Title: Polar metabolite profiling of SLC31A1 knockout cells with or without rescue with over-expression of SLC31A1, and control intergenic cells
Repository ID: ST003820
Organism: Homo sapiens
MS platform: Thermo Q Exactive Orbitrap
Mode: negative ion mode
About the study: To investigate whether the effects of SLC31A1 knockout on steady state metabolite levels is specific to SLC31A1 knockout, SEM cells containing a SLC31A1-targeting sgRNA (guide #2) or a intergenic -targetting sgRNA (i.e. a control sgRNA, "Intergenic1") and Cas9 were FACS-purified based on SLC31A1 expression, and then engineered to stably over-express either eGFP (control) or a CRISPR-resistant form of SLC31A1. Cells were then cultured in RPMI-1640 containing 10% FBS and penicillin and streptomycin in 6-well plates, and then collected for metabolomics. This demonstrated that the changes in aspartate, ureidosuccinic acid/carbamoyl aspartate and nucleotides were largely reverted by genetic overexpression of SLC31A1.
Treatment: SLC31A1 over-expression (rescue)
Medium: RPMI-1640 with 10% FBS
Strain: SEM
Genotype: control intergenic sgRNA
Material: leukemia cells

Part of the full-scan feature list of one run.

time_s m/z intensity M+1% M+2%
562 217.046 1.2e6 - -
562 113.036 8.2e5 - -
562 182.987 8.0e5 - -
562 141.019 7.7e5 - -
562 119.035 5.2e5 - -
562 94.984 3.5e5 - -
562 199.025 3.5e5 - -
562 394.931 3.2e5 - -
562 259.057 3.1e5 - -
563 316.961 6.9e5 - -
563 787.118 6.7e5 - -
563 124.012 4.9e5 - -
563 190.036 4.6e5 - -
563 223.933 3.3e5 - -
563 194.013 3.1e5 - -
564 271.004 2.3e6 5 12
564 249.022 1.4e6 - -
564 252.983 1.0e6 - -
564 257.078 4.0e5 - -
564 317.993 3.7e5 - -
564 244.940 3.5e5 - -
565 121.041 9.1e5 - -
565 224.024 7.9e5 - -
565 203.020 7.9e5 - -
565 372.971 6.2e5 28 -
565 519.981 5.8e5 24 19
565 215.020 4.5e5 - -
565 297.973 4.0e5 - -
565 459.091 3.9e5 - -
565 330.040 3.6e5 - -
565 401.947 3.5e5 33 -
565 96.985 3.4e5 - -
565 303.036 3.4e5 - -
565 103.999 3.3e5 - -
565 349.079 3.2e5 - -
565 139.004 3.1e5 - -
565 79.957 3.0e5 - -
567 314.966 6.8e5 - -
567 335.026 3.3e5 - -
567 164.000 3.3e5 - -
567 197.996 3.1e5 - -
568 113.036 3.0e6 - -
568 96.978 1.6e6 - -
568 153.028 6.2e5 - -
568 418.001 3.4e5 - -
569 278.043 6.5e5 - -
570 231.062 2.4e6 10 -
570 114.020 1.8e6 - -
570 409.099 1.2e6 16 -
570 222.043 1.1e6 - -
570 302.100 6.9e5 13 -
570 168.971 6.0e5 - -
570 119.976 5.5e5 - -
570 344.976 3.6e5 - -
570 250.057 3.4e5 - -
571 187.025 1.2e6 - -
571 170.046 7.1e5 - -
571 193.035 3.5e5 - -
571 285.082 3.1e5 - -
573 76.970 3.6e6 - -
573 287.982 2.5e6 11 2
573 154.947 9.0e5 - -
573 144.067 6.6e5 - -
573 245.031 5.3e5 - -
573 186.005 4.3e5 - -
573 99.045 3.5e5 - -
573 265.019 3.4e5 - -
573 94.984 3.2e5 - -
574 261.073 2.7e6 13 -
575 366.988 9.3e5 - -
575 277.944 8.3e5 11 10
575 198.954 5.8e5 - -
575 236.988 4.1e5 - -
575 382.025 3.4e5 - -
575 116.035 3.3e5 - -
575 218.031 3.1e5 - -
576 192.911 1.6e6 - -
576 270.889 4.7e5 - -
576 154.996 3.2e5 - -
578 172.958 2.3e6 - -
578 96.978 1.3e6 - -
578 274.881 7.2e5 - -
578 394.945 4.2e5 - -
579 273.883 1.7e6 7 8
579 196.903 1.1e6 - -
579 350.861 7.8e5 34 12
579 117.929 6.5e5 - -
579 563.986 5.3e5 27 -
580 426.955 4.3e5 - -
580 403.943 3.5e5 - -
581 460.961 2.4e6 15 6
581 625.950 1.6e6 21 -
581 535.028 9.8e5 - -
581 175.025 7.3e5 - -
581 290.945 6.4e5 - -
581 166.054 5.8e5 - -
581 327.908 5.2e5 - -
581 228.945 5.1e5 - -
581 496.925 4.5e5 25 -
581 279.036 4.5e5 - -
581 235.046 4.1e5 - -
581 197.996 4.0e5 - -
581 422.005 3.9e5 - -
581 153.991 3.2e5 - -
582 229.047 2.8e6 10 -
582 396.997 5.7e5 - -
582 390.983 5.2e5 - -
582 562.057 4.7e5 28 8
582 790.939 3.6e6 25 21
582 185.987 1.6e6 - -
582 177.041 7.9e5 - -
582 138.986 5.7e5 - -
582 428.933 5.1e5 - -
582 197.979 4.7e5 - -
582 192.023 4.3e5 - -
584 247.046 2.0e6 10 -
584 243.062 9.1e5 - -
584 309.019 7.2e5 21 -
584 171.030 4.8e5 - -
584 226.036 3.1e5 - -
585 259.057 5.1e5 - -
586 233.030 2.2e6 - -
586 189.041 2.1e6 14 -
586 321.047 1.0e6 - -
586 219.051 5.8e5 - -
586 100.934 5.5e5 - -
586 172.025 4.4e5 - -
586 262.057 4.4e5 - -
586 294.994 4.3e5 - -
586 220.046 4.2e5 - -
586 127.004 4.2e5 - -
586 154.996 3.9e5 - -
586 204.051 3.5e5 - -
586 184.025 3.1e5 - -
587 183.971 3.7e6 - -
587 146.039 1.7e6 - -
587 246.062 1.3e6 - -
587 263.041 9.9e5 - -
587 295.918 9.1e5 - -
587 201.981 8.9e5 - -
587 108.043 8.6e5 - -
587 213.052 7.7e5 - -
587 227.961 6.7e5 - -
587 172.062 5.7e5 - -
587 199.036 5.5e5 - -
587 185.969 5.4e5 - -
587 228.052 5.4e5 - -
587 153.031 4.7e5 - -
587 246.971 4.6e5 - -
587 578.032 4.2e5 50 -
587 165.960 4.1e5 - -
587 184.971 3.9e5 - -
587 323.062 3.9e5 - -
587 77.029 3.8e5 - -
587 303.036 3.8e5 - -
587 250.093 3.5e5 - -
587 331.093 3.4e5 - -
587 152.035 3.4e5 - -
587 236.031 3.2e5 - -
587 234.062 3.1e5 - -
588 305.052 4.1e5 - -
589 168.028 3.6e6 - -
589 174.049 1.2e6 - -
589 114.056 1.1e6 - -
589 186.026 4.9e5 - -
589 259.046 4.7e5 - -
589 145.998 4.5e5 - -
589 215.020 3.5e5 - -
589 276.053 3.5e5 - -
589 204.005 3.5e5 - -
589 257.091 3.4e5 - -
590 397.115 9.0e5 16 -
590 146.041 2.7e6 - -
590 146.051 2.5e6 - -
590 174.033 1.6e6 - -
590 220.032 1.2e6 - -
590 103.060 1.2e6 - -
590 146.036 8.7e5 - -
590 184.002 5.0e5 - -
590 315.069 3.9e5 - -
590 276.073 3.6e5 - -
590 217.029 3.6e5 - -
590 349.019 3.6e5 - -
590 534.161 3.5e5 - -
590 681.215 3.4e5 - -
592 315.081 3.7e6 13 -
592 156.030 2.5e6 - -
592 154.028 1.7e6 - -
592 548.192 1.1e6 15 -
592 175.038 1.0e6 - -
592 337.094 7.1e5 - -
592 229.959 6.5e5 - -
592 167.035 5.8e5 - -
592 365.125 5.6e5 - -
592 200.069 4.5e5 - -
592 174.102 4.3e5 - -
592 159.030 3.9e5 - -
592 108.992 3.5e5 - -
593 280.036 3.3e6 6 -
593 695.246 1.5e6 26 5
594 114.020 3.7e6 - -
594 146.040 3.6e6 - -
594 218.035 3.5e6 - -
594 147.043 1.7e6 - -
594 351.094 1.5e6 - -
594 112.041 1.1e6 - -
594 277.085 7.4e5 - -
594 427.126 7.0e5 9 -
594 131.083 3.4e5 - -
594 230.067 3.3e5 - -
594 878.310 3.2e5 - -
594 304.049 3.1e5 - -
595 659.233 6.1e5 29 5
595 228.064 4.3e5 - -
595 78.959 3.4e6 - -
595 122.985 3.0e6 - -
595 146.052 2.7e6 - -
595 152.012 2.0e6 - -
595 88.041 1.5e6 - -
595 174.049 1.5e6 - -
595 201.052 1.0e6 - -
595 95.962 1.0e6 - -
595 131.054 7.5e5 - -
595 226.049 6.2e5 - -
595 162.041 5.6e5 - -
595 123.993 5.4e5 - -
595 159.041 3.2e5 - -
595 129.032 3.1e5 - -
595 98.974 3.1e5 - -
597 134.046 3.3e6 - -
597 200.057 1.2e6 - -
597 186.041 1.1e6 - -
597 290.052 9.8e5 - -
597 331.056 5.8e5 - -
597 288.918 5.3e5 - -
597 317.112 5.1e5 5 -
597 100.041 4.9e5 - -
597 102.020 4.4e5 - -
597 381.543 4.2e5 - -
597 213.017 3.4e5 - -
598 305.080 3.3e5 8 -
598 335.043 3.2e6 14 4
598 250.057 2.5e6 - -
598 334.059 1.2e6 - -
598 273.966 1.1e6 - -
598 334.047 7.9e5 - -
598 192.051 4.8e5 - -
598 197.977 4.6e5 - -
598 169.008 4.2e5 - -
598 153.990 3.9e5 - -
598 869.187 3.7e5 - -
598 231.062 3.7e5 - -
598 261.025 3.6e5 - -
598 121.030 3.4e5 - -
598 131.035 3.2e5 - -
598 165.960 3.1e5 - -
600 686.123 2.6e6 24 13
600 353.054 1.6e6 14 -
600 160.025 1.5e6 - -
600 481.040 9.2e5 50 -
600 202.036 6.1e5 - -
600 335.062 5.1e5 - -
600 334.126 4.6e5 - -
600 343.092 4.6e5 - -
600 130.087 4.4e5 - -
600 243.028 3.5e5 - -
601 300.049 9.0e5 - -
601 430.998 4.4e5 - -
601 232.046 3.8e5 - -
602 305.065 2.8e6 - -
602 307.065 1.6e6 - -
602 508.054 7.8e5 - -
602 339.959 5.2e5 - -
602 154.996 5.1e5 - -
602 251.041 4.8e5 - -
602 275.041 4.6e5 - -
602 245.030 4.3e5 - -
602 361.058 3.7e5 - -
602 148.994 3.4e5 - -
602 267.072 3.3e5 - -
602 708.104 3.2e5 - -
602 220.046 3.1e5 - -
603 354.073 4.4e5 - -
603 362.054 1.5e6 18 8
603 251.024 7.3e5 23 -
603 371.064 6.3e5 - -
603 160.062 3.8e5 - -
603 308.062 3.6e5 - -
603 175.018 3.4e5 - -
605 277.057 2.5e6 13 -
605 525.038 1.6e6 25 8
605 503.085 1.1e6 - -
605 306.057 1.1e6 - -
605 272.041 8.0e5 13 -
605 503.094 6.6e5 - -
605 197.977 5.6e5 - -
605 394.993 5.5e5 - -
605 394.987 5.2e5 - -
605 352.058 4.0e5 - -
605 459.066 3.8e5 - -
605 503.105 3.6e5 - -
605 116.035 3.4e5 - -
605 138.986 3.3e5 - -
606 363.034 2.2e6 10 6
606 675.070 1.5e6 26 13
606 412.065 3.5e5 - -
606 566.980 2.7e6 21 -
606 343.020 2.2e6 12 6
606 602.982 1.8e6 31 13
606 98.025 1.2e6 - -
606 271.932 1.0e6 - -
606 364.070 7.6e5 27 -
606 274.057 6.3e5 - -
606 248.984 6.2e5 - -
606 306.065 5.8e5 - -
606 371.020 5.4e5 - -
606 212.020 5.3e5 - -
606 197.057 4.8e5 - -
606 212.963 4.4e5 - -
606 192.988 4.1e5 - -
606 683.056 3.7e5 - -
606 226.083 3.3e5 - -
606 455.035 3.3e5 - -
608 326.962 5.0e5 - -
608 268.937 6.1e5 - -
608 154.996 4.6e5 - -
608 153.990 4.4e5 - -
608 178.884 3.4e5 - -
608 502.025 3.3e5 - -
608 144.030 3.3e5 - -
610 398.019 1.5e6 17 -
610 790.939 1.2e6 31 20
610 259.057 1.1e6 - -
610 466.003 7.5e5 - -
610 337.106 6.6e5 - -
610 348.909 5.1e5 25 -
610 447.992 5.0e5 44 21
610 196.903 4.4e5 - -
610 126.020 4.3e5 - -
610 346.056 4.1e5 - -
610 293.052 4.0e5 - -
610 141.019 3.6e5 - -
610 272.937 3.1e5 - -
611 197.996 4.7e5 - -
611 153.992 4.0e5 - -
612 277.931 8.5e5 - -
613 494.891 3.5e6 29 13
613 195.906 1.8e6 - -
613 273.883 7.4e5 - -
613 268.030 5.7e5 - -
613 428.028 5.0e5 - -
613 198.986 4.6e5 - -
613 117.929 4.5e5 - -
613 446.034 4.2e5 - -
613 248.078 4.2e5 - -
613 205.035 3.4e5 - -
613 448.005 3.1e5 - -
614 429.059 4.9e5 - -
614 192.911 6.0e5 - -
614 277.956 4.7e5 - -
614 274.881 3.6e5 - -
614 112.999 3.3e5 - -
616 346.008 5.6e5 14 20
616 220.046 5.1e5 - -
616 323.029 3.9e5 - -
617 328.981 9.2e5 - -
618 302.534 2.0e6 27 -
618 251.004 1.4e6 - -
618 96.978 1.2e6 - -
618 320.080 1.0e6 14 -
618 222.062 5.4e5 - -
618 260.934 5.1e5 - -
618 250.008 3.5e5 - -
619 303.053 1.6e6 - -
619 628.058 1.3e6 22 4
619 184.955 5.2e5 - -
619 232.925 4.8e5 - -
619 186.038 4.7e5 - -
619 73.030 4.4e5 - -
619 755.076 4.4e5 - -
619 219.051 3.9e5 - -
619 319.048 3.3e5 - -
619 277.923 3.2e5 - -
620 613.141 8.8e5 23 4
620 382.080 3.2e5 - -
621 246.955 1.0e6 - -
621 85.030 7.9e5 - -
621 219.015 5.0e5 - -
621 103.040 4.9e5 - -
621 248.041 4.0e5 - -
622 347.043 2.2e6 14 -
622 365.054 1.4e6 11 -
622 295.885 6.4e5 - -
622 389.986 3.9e5 - -
622 364.058 3.8e5 - -
622 147.024 3.5e5 - -
622 258.039 3.3e5 - -
623 346.047 6.4e5 - -
623 268.916 3.2e5 - -
624 272.884 3.5e6 - -
